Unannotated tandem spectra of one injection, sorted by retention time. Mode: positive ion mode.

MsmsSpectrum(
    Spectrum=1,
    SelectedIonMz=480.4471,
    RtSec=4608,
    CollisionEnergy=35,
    mz_array=[155.2036, 160.9948, 183.8188, 211.1931, 254.2849, 266.2721, 283.0990, 287.2490, 308.3315, 319.3062, 320.8569, 328.8236, 333.3598, 346.1716, 364.1497, 365.3891, 381.4140, 390.1689, 394.9944, 402.7032, 406.2675, 413.3243, 419.2738, 420.1779, 423.0685, 432.3644, 434.5198, 436.4006, 439.3123, 444.3609, 445.5199, 452.0015, 455.0100, 462.2525, 463.1354, 471.2634],
    intensity_array=[2, 2, 34, 6, 4, 5, 3, 5, 7, 4, 3, 2, 7, 3, 5, 3, 3, 2, 2, 2, 2, 9, 2, 3, 21, 2, 13, 10, 5, 2, 2, 2, 3, 100, 12, 3]
)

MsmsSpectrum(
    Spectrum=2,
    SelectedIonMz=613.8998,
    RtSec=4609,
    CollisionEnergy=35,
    mz_array=[235.0928, 267.0388, 269.2759, 307.3391, 310.7154, 323.3289, 353.1915, 357.2043, 367.1553, 392.3897, 393.4825, 395.2949, 409.3908, 422.8224, 435.4237, 453.2092, 455.3292, 465.3695, 478.3301, 479.4462, 481.1199, 486.1855, 497.4134, 525.3264, 531.3564, 539.4810, 541.2110, 549.2354, 553.2929, 567.2048, 570.0949, 581.6857, 583.3631, 595.1593, 596.2813, 596.9139],
    intensity_array=[30, 27, 46, 27, 23, 60, 44, 32, 45, 26, 39, 75, 25, 41, 26, 31, 21, 43, 50, 23, 46, 34, 28, 26, 39, 44, 22, 27, 100, 25, 25, 41, 26, 78, 28, 21]
)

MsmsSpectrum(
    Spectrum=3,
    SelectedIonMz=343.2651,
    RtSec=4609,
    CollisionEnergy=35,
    mz_array=[247.2793, 307.1700, 325.2354],
    intensity_array=[1, 4, 100]
)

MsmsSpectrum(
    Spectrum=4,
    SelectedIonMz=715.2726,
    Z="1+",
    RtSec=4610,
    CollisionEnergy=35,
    mz_array=[230.2779, 254.2588, 269.2219, 295.1464, 308.9505, 345.1160, 353.1644, 394.2662, 407.2587, 412.4554, 415.3100, 462.2130, 483.1310, 496.5524, 511.1608, 529.4063, 533.4769, 553.3635, 583.1375, 585.2936, 597.7052, 599.1581, 602.6873, 627.0885, 629.2215, 637.3928, 649.4212, 654.5438, 655.4872, 657.8987, 672.4363, 679.4417, 683.4023, 696.1210, 697.6646, 711.3746],
    intensity_array=[12, 20, 12, 12, 12, 13, 33, 13, 14, 19, 15, 32, 100, 14, 11, 17, 17, 13, 37, 28, 13, 11, 36, 66, 20, 19, 23, 18, 34, 21, 11, 22, 21, 16, 61, 18]
)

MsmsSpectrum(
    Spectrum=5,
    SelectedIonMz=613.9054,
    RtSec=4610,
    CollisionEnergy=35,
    mz_array=[180.9883, 225.2539, 233.1338, 237.0377, 260.0462, 278.2293, 295.2111, 307.0516, 309.1379, 346.3432, 351.3096, 381.2515, 395.2538, 431.3944, 443.1201, 477.1786, 483.4446, 486.7091, 509.4081, 513.3660, 518.0269, 521.6462, 526.5506, 527.5690, 529.1204, 539.5419, 552.6215, 555.0297, 556.4570, 576.8543, 578.1888, 581.5286, 583.1077, 585.9885, 595.2028, 605.2386],
    intensity_array=[17, 17, 14, 64, 16, 15, 18, 33, 19, 17, 14, 14, 100, 18, 17, 25, 19, 19, 39, 21, 37, 21, 29, 49, 29, 36, 46, 14, 27, 24, 17, 18, 27, 28, 72, 18]
)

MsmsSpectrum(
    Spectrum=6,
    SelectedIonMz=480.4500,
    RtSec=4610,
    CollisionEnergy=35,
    mz_array=[153.1722, 184.1100, 191.1949, 252.1068, 253.8745, 291.0331, 293.2093, 321.1813, 337.2630, 340.4075, 347.0677, 362.6666, 364.3804, 372.0449, 386.3029, 389.2789, 390.6837, 391.3279, 393.2196, 395.0583, 399.3188, 402.2066, 406.3935, 418.4716, 419.2020, 420.2647, 421.3193, 422.4738, 423.4267, 434.0049, 435.2104, 443.8935, 448.2934, 451.1226, 462.2638, 463.2212],
    intensity_array=[4, 16, 3, 2, 4, 3, 3, 2, 4, 2, 3, 2, 3, 4, 2, 2, 2, 4, 6, 3, 3, 2, 2, 9, 3, 16, 4, 4, 8, 14, 11, 2, 3, 6, 100, 12]
)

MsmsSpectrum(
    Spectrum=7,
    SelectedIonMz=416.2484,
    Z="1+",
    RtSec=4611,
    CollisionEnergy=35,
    mz_array=[122.8489, 130.0135, 139.1717, 183.1107, 187.9652, 198.2175, 199.0598, 209.2345, 218.0534, 238.1915, 241.1537, 250.8564, 253.9684, 276.0708, 309.1453, 310.2073, 310.9534, 327.3092, 333.7289, 340.0370, 341.0172, 343.1833, 354.3844, 355.3698, 360.4425, 368.9145, 371.8802, 373.3456, 376.0772, 382.8629, 387.0307, 390.2524, 399.4687, 400.3904, 401.1477],
    intensity_array=[1, 3, 1, 2, 1, 2, 1, 2, 2, 1, 1, 1, 2, 1, 2, 1, 1, 2, 1, 1, 3, 2, 2, 2, 1, 4, 5, 1, 1, 100, 2, 3, 3, 24, 8]
)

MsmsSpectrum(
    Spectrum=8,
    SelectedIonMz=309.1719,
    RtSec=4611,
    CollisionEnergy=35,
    mz_array=[98.9569, 103.0195, 126.9639, 135.0409, 144.9329, 146.9934, 148.9940, 152.9178, 154.9537, 165.0343, 167.1842, 169.0557, 174.9124, 179.0156, 181.0278, 189.0483, 190.9361, 192.9961, 194.9563, 196.8465, 203.1331, 205.2327, 217.2553, 221.0615, 231.0200, 233.1578, 237.0759, 251.1504, 263.0503, 265.2484, 266.9473, 273.2206, 276.8654, 281.1005, 291.0112, 291.8735],
    intensity_array=[5, 48, 37, 10, 5, 44, 4, 6, 5, 6, 6, 10, 8, 100, 7, 22, 12, 6, 5, 6, 8, 7, 12, 10, 15, 6, 4, 18, 23, 6, 20, 17, 10, 5, 75, 5]
)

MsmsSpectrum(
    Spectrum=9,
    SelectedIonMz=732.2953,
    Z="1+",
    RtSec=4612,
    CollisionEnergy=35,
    mz_array=[250.7806, 271.8750, 295.0554, 297.0261, 309.1342, 323.3045, 338.2877, 372.1387, 374.1281, 391.3118, 398.0896, 400.8473, 425.1729, 452.7202, 467.3443, 479.9981, 502.1863, 504.3276, 534.4698, 551.1968, 569.3563, 574.3506, 622.1508, 639.0462, 640.3841, 642.5672, 650.7540, 661.3740, 668.2701, 669.2124, 673.4244, 675.1436, 677.4047, 696.9119, 713.3485, 716.7979],
    intensity_array=[21, 39, 26, 44, 21, 51, 33, 31, 31, 24, 21, 59, 34, 32, 17, 19, 22, 27, 41, 18, 63, 19, 43, 28, 20, 43, 63, 100, 47, 29, 27, 26, 27, 60, 35, 21]
)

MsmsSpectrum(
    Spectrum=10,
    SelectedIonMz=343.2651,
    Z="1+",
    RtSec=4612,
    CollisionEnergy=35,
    mz_array=[247.1892, 307.2042, 325.2279],
    intensity_array=[1, 3, 100]
)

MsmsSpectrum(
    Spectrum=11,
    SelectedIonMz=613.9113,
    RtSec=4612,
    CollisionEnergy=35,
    mz_array=[209.0670, 235.0150, 251.2587, 279.1033, 297.1464, 325.3491, 339.2454, 343.1840, 367.3135, 390.9944, 409.2080, 411.3596, 415.3483, 423.3191, 426.3183, 437.4225, 455.9158, 469.4981, 471.6572, 483.4082, 495.2426, 509.3603, 511.3106, 523.3448, 525.3384, 530.9633, 535.2635, 539.4914, 551.5992, 553.4418, 568.7662, 581.2681, 582.4290, 585.3858, 595.3004, 596.3177],
    intensity_array=[14, 16, 15, 46, 14, 15, 11, 17, 23, 12, 14, 13, 13, 12, 16, 23, 20, 19, 21, 17, 14, 29, 29, 19, 36, 14, 17, 19, 21, 27, 40, 32, 17, 15, 100, 30]
)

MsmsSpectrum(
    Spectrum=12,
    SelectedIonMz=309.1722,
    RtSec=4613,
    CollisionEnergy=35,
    mz_array=[96.8724, 102.9395, 126.9067, 132.8564, 134.9337, 137.0354, 144.8786, 147.0947, 158.8441, 165.0836, 169.1347, 175.0476, 177.1212, 178.9888, 181.1288, 189.1963, 190.9736, 197.1175, 201.1218, 203.1220, 207.1399, 217.2479, 221.1506, 223.1165, 231.0941, 235.1263, 249.2223, 251.2716, 263.1733, 264.7736, 267.0515, 273.1879, 281.3514, 291.1202, 299.7246, 300.8103],
    intensity_array=[4, 36, 46, 4, 11, 5, 10, 53, 5, 13, 6, 16, 4, 77, 5, 16, 8, 10, 7, 5, 6, 8, 4, 7, 10, 9, 8, 16, 15, 6, 23, 12, 7, 100, 6, 5]
)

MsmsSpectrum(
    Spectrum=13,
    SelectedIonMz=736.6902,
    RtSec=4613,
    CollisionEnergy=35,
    mz_array=[270.9865, 351.0560, 386.3622, 424.1979, 429.4458, 438.1863, 453.3683, 467.4126, 479.3551, 519.0162, 525.4262, 528.2843, 535.7125, 537.3852, 543.2057, 547.9211, 566.5191, 574.6302, 577.4103, 605.3325, 621.1326, 637.4838, 650.4441, 653.3270, 655.5302, 670.7028, 672.8470, 674.8359, 678.3333, 679.4464, 682.3426, 692.2917, 704.7719, 706.3253, 718.4363, 719.5086],
    intensity_array=[40, 16, 12, 17, 11, 22, 13, 8, 28, 18, 14, 11, 11, 16, 100, 18, 12, 22, 20, 27, 9, 24, 10, 10, 10, 8, 14, 10, 55, 10, 18, 17, 29, 9, 56, 15]
)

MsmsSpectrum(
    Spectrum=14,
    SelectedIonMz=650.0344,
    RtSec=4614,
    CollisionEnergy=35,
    mz_array=[271.0945, 272.1554, 273.1936, 277.0578, 316.0784, 325.2415, 350.1874, 369.3108, 378.4178, 385.1702, 393.3648, 396.3295, 399.1531, 427.2250, 459.4609, 460.1969, 461.2536, 475.1890, 476.1049, 493.1884, 515.4127, 519.4182, 522.4217, 523.1511, 535.3082, 562.4055, 563.0284, 563.9009, 575.2372, 593.4954, 603.2574, 603.9785, 605.4089, 613.6708, 631.3320, 632.3105],
    intensity_array=[67, 8, 10, 13, 9, 23, 12, 9, 10, 14, 12, 28, 10, 10, 12, 11, 23, 37, 17, 14, 36, 12, 9, 9, 14, 8, 11, 11, 18, 43, 45, 12, 24, 10, 100, 51]
)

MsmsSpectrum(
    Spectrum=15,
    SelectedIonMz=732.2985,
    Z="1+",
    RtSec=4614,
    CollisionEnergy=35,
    mz_array=[366.1855, 389.6927, 391.1248, 392.3736, 398.7429, 408.1165, 424.4621, 426.1444, 434.9132, 445.3690, 446.1370, 458.3230, 478.8300, 481.1469, 488.2117, 539.5246, 542.4788, 552.3127, 570.2532, 616.4153, 619.4194, 636.8925, 644.3396, 646.6381, 665.3933, 670.1923, 673.9360, 682.6613, 686.0361, 690.1279, 695.7556, 697.5546, 700.3988, 713.5004, 714.2996, 715.0881],
    intensity_array=[10, 14, 22, 16, 11, 35, 17, 14, 35, 19, 24, 27, 18, 13, 36, 18, 29, 11, 58, 18, 43, 50, 15, 12, 26, 21, 28, 27, 28, 12, 15, 52, 56, 100, 77, 28]
)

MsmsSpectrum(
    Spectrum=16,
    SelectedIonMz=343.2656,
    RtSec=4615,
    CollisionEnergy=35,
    mz_array=[247.1988, 255.0569, 268.9731, 307.2097, 325.3180],
    intensity_array=[2, 1, 1, 4, 100]
)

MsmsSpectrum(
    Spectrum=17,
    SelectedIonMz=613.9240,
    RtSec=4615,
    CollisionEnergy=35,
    mz_array=[201.9052, 280.8882, 313.0070, 326.1569, 345.4270, 351.3769, 363.1699, 365.3699, 385.1908, 389.1926, 390.0229, 396.4426, 410.2368, 412.4136, 413.2430, 418.3229, 425.4086, 427.0144, 439.0588, 471.3175, 478.3449, 480.1351, 481.1245, 483.0096, 525.3926, 552.6911, 553.3328, 554.4628, 567.3492, 577.2421, 581.0558, 581.6942, 585.2132, 594.5126, 595.3659, 596.3295],
    intensity_array=[33, 45, 27, 20, 21, 23, 26, 20, 22, 35, 24, 22, 20, 34, 38, 35, 20, 29, 57, 27, 28, 24, 26, 38, 29, 21, 44, 31, 33, 45, 24, 28, 49, 40, 100, 64]
)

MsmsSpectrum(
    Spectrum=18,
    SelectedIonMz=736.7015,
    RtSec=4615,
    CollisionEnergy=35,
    mz_array=[253.0821, 267.0591, 271.0972, 279.0398, 336.9753, 349.0137, 413.1507, 426.2479, 435.3214, 444.7831, 451.2084, 477.3653, 493.7589, 506.3344, 528.2072, 537.4842, 539.3305, 543.2553, 559.2814, 573.1862, 577.3317, 584.2968, 592.3903, 602.2907, 604.9603, 606.4466, 641.5523, 651.3660, 661.4203, 675.6511, 677.2033, 682.9636, 692.1135, 698.1864, 718.1342, 719.4472],
    intensity_array=[21, 16, 43, 22, 11, 46, 27, 31, 24, 18, 12, 25, 42, 12, 23, 18, 23, 82, 28, 39, 38, 23, 14, 13, 35, 30, 15, 30, 27, 47, 48, 38, 26, 45, 100, 65]
)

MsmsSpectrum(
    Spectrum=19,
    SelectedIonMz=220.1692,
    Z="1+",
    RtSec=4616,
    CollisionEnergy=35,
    mz_array=[105.0031, 105.9777, 121.9933, 123.0108],
    intensity_array=[20, 25, 78, 100]
)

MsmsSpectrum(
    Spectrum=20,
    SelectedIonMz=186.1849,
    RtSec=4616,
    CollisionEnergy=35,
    mz_array=[70.9957, 73.8956, 87.9542, 99.0086, 115.9795, 144.0302, 168.0009],
    intensity_array=[5, 2, 9, 1, 100, 5, 1]
)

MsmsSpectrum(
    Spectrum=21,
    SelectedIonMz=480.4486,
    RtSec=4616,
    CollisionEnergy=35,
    mz_array=[155.0666, 184.1185, 189.1400, 238.1003, 269.2848, 275.9714, 308.1254, 309.0378, 309.8337, 311.9456, 319.1958, 331.2005, 334.7977, 339.2532, 349.0692, 356.2657, 363.2782, 370.2390, 392.2775, 393.2896, 396.9785, 407.0468, 408.0430, 410.2968, 419.2463, 420.3166, 421.4151, 423.2926, 434.1065, 448.3674, 449.4249, 450.2960, 452.5349, 461.5651, 462.3256, 463.0579],
    intensity_array=[5, 13, 12, 4, 5, 5, 14, 9, 4, 6, 5, 7, 7, 4, 4, 7, 5, 5, 7, 7, 7, 5, 4, 6, 6, 19, 6, 11, 15, 6, 4, 8, 4, 17, 100, 26]
)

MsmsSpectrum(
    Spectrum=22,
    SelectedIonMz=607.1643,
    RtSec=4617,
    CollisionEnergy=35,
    mz_array=[177.0396, 187.1337, 245.2537, 267.2832, 271.1529, 275.2119, 303.3561, 313.2743, 339.2143, 355.3089, 377.2238, 379.2226, 395.1877, 403.2065, 414.3347, 445.3782, 463.2299, 475.0956, 476.0430, 533.3790, 547.3813, 563.1337, 571.2814, 588.2036, 589.2897],
    intensity_array=[1, 1, 1, 3, 100, 2, 1, 2, 3, 2, 1, 1, 6, 1, 1, 1, 2, 56, 1, 3, 3, 1, 2, 3, 10]
)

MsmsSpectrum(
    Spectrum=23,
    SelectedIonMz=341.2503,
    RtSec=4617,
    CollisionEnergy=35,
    mz_array=[109.0589, 121.1297, 123.0532, 135.0299, 143.0787, 146.9268, 149.0860, 151.0467, 161.0427, 173.1350, 177.0644, 183.0017, 189.1158, 197.0567, 223.1107, 245.1045, 247.3062, 251.0922, 283.2052, 299.2930, 305.0735, 313.3198, 323.1887, 324.0890],
    intensity_array=[2, 2, 1, 3, 1, 2, 2, 1, 2, 1, 1, 1, 1, 1, 2, 2, 4, 1, 1, 1, 4, 2, 100, 1]
)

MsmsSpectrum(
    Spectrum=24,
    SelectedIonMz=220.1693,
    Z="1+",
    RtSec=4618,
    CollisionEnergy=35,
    mz_array=[104.9631, 105.9802, 121.9725, 122.9864],
    intensity_array=[21, 24, 76, 100]
)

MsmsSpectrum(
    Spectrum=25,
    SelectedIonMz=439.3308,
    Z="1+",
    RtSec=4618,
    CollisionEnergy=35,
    mz_array=[182.9557, 191.2290, 195.0954, 196.9643, 209.1649, 220.1625, 220.9938, 225.1561, 227.2243, 233.0655, 236.9928, 251.0735, 255.1889, 265.1726, 267.2715, 279.0410, 283.1766, 295.0365, 297.3499, 309.1602, 336.9930, 347.2538, 351.3555, 365.2574, 379.3476, 380.2295, 381.1503, 389.9610, 392.4637, 393.4606, 395.1707, 396.2326, 397.1749, 403.2546, 421.2506, 422.0021],
    intensity_array=[2, 7, 1, 1, 1, 100, 1, 1, 1, 3, 2, 2, 1, 2, 3, 2, 2, 3, 2, 2, 1, 3, 4, 4, 5, 1, 7, 2, 1, 3, 6, 3, 3, 2, 14, 1]
)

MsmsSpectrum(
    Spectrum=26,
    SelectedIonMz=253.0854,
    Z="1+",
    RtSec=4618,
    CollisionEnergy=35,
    mz_array=[94.8845, 103.0562, 105.0662, 122.9818, 129.0221, 133.0054, 141.0551, 147.1364, 149.0723, 150.9438, 151.9146, 165.1177, 169.0660, 177.0273, 179.0507, 181.0537, 181.9209, 183.0734, 185.0831, 193.1991, 197.0863, 205.1122, 207.0256, 209.2510, 211.0340, 217.0644, 225.1747, 234.1548, 235.1690, 236.2890, 238.1299, 239.0441],
    intensity_array=[2, 3, 2, 1, 7, 1, 2, 1, 1, 100, 3, 6, 3, 1, 3, 1, 1, 2, 2, 3, 12, 1, 2, 2, 2, 5, 9, 3, 20, 1, 14, 1]
)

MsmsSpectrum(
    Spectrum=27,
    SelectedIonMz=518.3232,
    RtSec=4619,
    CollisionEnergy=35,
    mz_array=[184.1065, 271.1107, 322.8204, 359.2068, 500.3843],
    intensity_array=[33, 4, 1, 1, 100]
)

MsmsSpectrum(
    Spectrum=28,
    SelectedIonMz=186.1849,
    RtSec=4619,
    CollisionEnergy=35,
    mz_array=[70.9099, 73.9202, 87.9613, 99.0380, 115.9892, 144.0975, 168.0640],
    intensity_array=[4, 2, 10, 1, 100, 5, 1]
)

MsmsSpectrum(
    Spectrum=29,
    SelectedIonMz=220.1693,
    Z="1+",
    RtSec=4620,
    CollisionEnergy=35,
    mz_array=[104.9414, 105.9302, 121.9976, 122.9537],
    intensity_array=[19, 21, 72, 100]
)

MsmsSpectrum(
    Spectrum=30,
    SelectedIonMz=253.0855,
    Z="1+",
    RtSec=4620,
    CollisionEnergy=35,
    mz_array=[102.8874, 108.9549, 123.0416, 125.1184, 128.9739, 147.0947, 150.9232, 152.0272, 157.1539, 165.0197, 167.0215, 169.1771, 171.1178, 172.0641, 174.7868, 176.1188, 178.9165, 180.1882, 181.1472, 181.9780, 183.0532, 185.1911, 194.1624, 195.0742, 197.1106, 207.0236, 208.1838, 209.1947, 211.0409, 217.2572, 221.0785, 225.0908, 234.1527, 235.1529, 238.0826, 239.0301],
    intensity_array=[2, 1, 1, 1, 10, 2, 100, 2, 1, 5, 1, 2, 1, 1, 1, 1, 4, 1, 1, 2, 2, 3, 1, 7, 13, 3, 3, 1, 2, 3, 1, 11, 3, 16, 17, 1]
)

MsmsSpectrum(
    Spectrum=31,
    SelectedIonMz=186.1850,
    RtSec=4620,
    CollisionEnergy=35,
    mz_array=[70.9601, 73.9391, 87.9363, 99.0101, 115.9825, 144.0171],
    intensity_array=[4, 3, 10, 1, 100, 6]
)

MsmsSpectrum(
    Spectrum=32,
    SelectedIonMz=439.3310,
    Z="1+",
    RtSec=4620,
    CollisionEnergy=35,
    mz_array=[155.0328, 156.9932, 181.1455, 193.0029, 203.0151, 211.2523, 217.1576, 220.0876, 221.0485, 228.1109, 235.0755, 251.1088, 253.1265, 270.9059, 277.2877, 281.3271, 282.3077, 291.1574, 297.1262, 309.2013, 321.2588, 323.1056, 351.1996, 360.2324, 365.3267, 371.4572, 379.1355, 381.1731, 390.1394, 393.4398, 403.4417, 405.4057, 412.3247, 421.1754, 422.1249, 429.8894],
    intensity_array=[3, 3, 4, 3, 3, 7, 12, 100, 3, 4, 3, 3, 5, 6, 3, 3, 3, 3, 4, 3, 2, 3, 9, 7, 3, 3, 5, 10, 3, 5, 9, 3, 4, 45, 2, 2]
)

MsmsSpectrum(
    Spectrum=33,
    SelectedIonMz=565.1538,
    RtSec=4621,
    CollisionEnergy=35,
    mz_array=[271.0658, 313.1334, 403.1503, 433.1602, 546.3281, 547.3539],
    intensity_array=[100, 1, 5, 51, 2, 3]
)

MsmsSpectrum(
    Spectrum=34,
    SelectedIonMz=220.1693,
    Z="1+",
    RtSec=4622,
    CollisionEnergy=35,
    mz_array=[104.9722, 121.9086],
    intensity_array=[24, 100]
)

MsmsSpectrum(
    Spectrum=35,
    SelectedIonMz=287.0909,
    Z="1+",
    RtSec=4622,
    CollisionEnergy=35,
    mz_array=[201.0114, 202.0772, 202.9785, 215.0041],
    intensity_array=[3, 3, 100, 1]
)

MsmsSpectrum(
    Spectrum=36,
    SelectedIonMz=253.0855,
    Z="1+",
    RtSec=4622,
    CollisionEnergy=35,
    mz_array=[95.0746, 102.9644, 105.0994, 109.0484, 111.1271, 120.9703, 122.9236, 128.8715, 133.0813, 135.0593, 138.9826, 147.1326, 150.9564, 152.0194, 155.1857, 164.9161, 167.0664, 168.9446, 178.1847, 179.0736, 184.9608, 189.0743, 192.9805, 195.0602, 197.1099, 207.0736, 210.1475, 211.2006, 217.0918, 223.1871, 225.2017, 234.2281, 235.0081, 238.0107, 239.0896, 251.1555],
    intensity_array=[2, 3, 2, 3, 2, 2, 2, 8, 3, 1, 2, 2, 100, 3, 3, 3, 2, 2, 3, 3, 2, 1, 1, 2, 9, 6, 1, 2, 6, 2, 14, 4, 23, 18, 2, 1]
)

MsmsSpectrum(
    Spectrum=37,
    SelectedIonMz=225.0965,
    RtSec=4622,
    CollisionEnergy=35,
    mz_array=[94.9964, 100.0086, 105.0635, 107.0556, 119.1146, 120.8914, 125.0629, 126.9518, 136.1171, 137.0772, 139.1088, 143.1502, 145.0580, 147.0137, 148.9959, 151.1075, 154.1326, 163.0042, 165.0529, 166.9817, 169.0465, 176.0699, 179.0217, 180.1258, 181.2007, 182.8980, 183.9663, 189.0919, 193.0808, 194.9905, 197.1457, 204.0974, 206.9947, 208.2214, 209.1412, 210.1629],
    intensity_array=[2, 5, 6, 2, 2, 3, 2, 3, 2, 13, 2, 2, 3, 10, 2, 4, 6, 4, 29, 8, 4, 2, 29, 2, 8, 32, 56, 27, 3, 5, 9, 9, 100, 18, 17, 4]
)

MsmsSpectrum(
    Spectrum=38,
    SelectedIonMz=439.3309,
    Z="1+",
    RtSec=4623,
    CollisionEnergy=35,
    mz_array=[153.9479, 156.0916, 191.0910, 201.2004, 214.0834, 220.2457, 221.0071, 247.2259, 248.8977, 265.2260, 267.3017, 273.2939, 279.3276, 293.1812, 300.6895, 307.0905, 309.2121, 321.2060, 323.1308, 325.1040, 326.1612, 328.8058, 333.2097, 338.9805, 343.1237, 348.2413, 365.0754, 379.3039, 380.8864, 386.7362, 393.2461, 395.2823, 397.6774, 403.3144, 421.1141, 422.1687],
    intensity_array=[4, 4, 13, 5, 4, 100, 4, 5, 6, 4, 5, 5, 5, 4, 6, 4, 7, 4, 6, 7, 5, 6, 5, 7, 5, 7, 15, 23, 8, 4, 36, 7, 5, 14, 60, 11]
)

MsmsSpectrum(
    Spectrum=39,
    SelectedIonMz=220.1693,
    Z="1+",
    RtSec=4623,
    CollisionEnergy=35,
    mz_array=[104.9632, 122.0053],
    intensity_array=[24, 100]
)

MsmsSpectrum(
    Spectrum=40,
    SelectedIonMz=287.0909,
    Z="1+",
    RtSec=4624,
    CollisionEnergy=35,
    mz_array=[201.0167, 202.1769, 203.0147, 215.0278],
    intensity_array=[2, 5, 100, 1]
)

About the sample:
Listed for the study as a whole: Petroselinum crispum, blank sample
Instrument: LTQ-FT (Thermo Fisher Scientific)
Sample: cultivar: Paramount; treatment: greenhouse grown; tissue: shoot; organism: Petroselinum crispum
Title: LC-MS analysis of parsley
Accession: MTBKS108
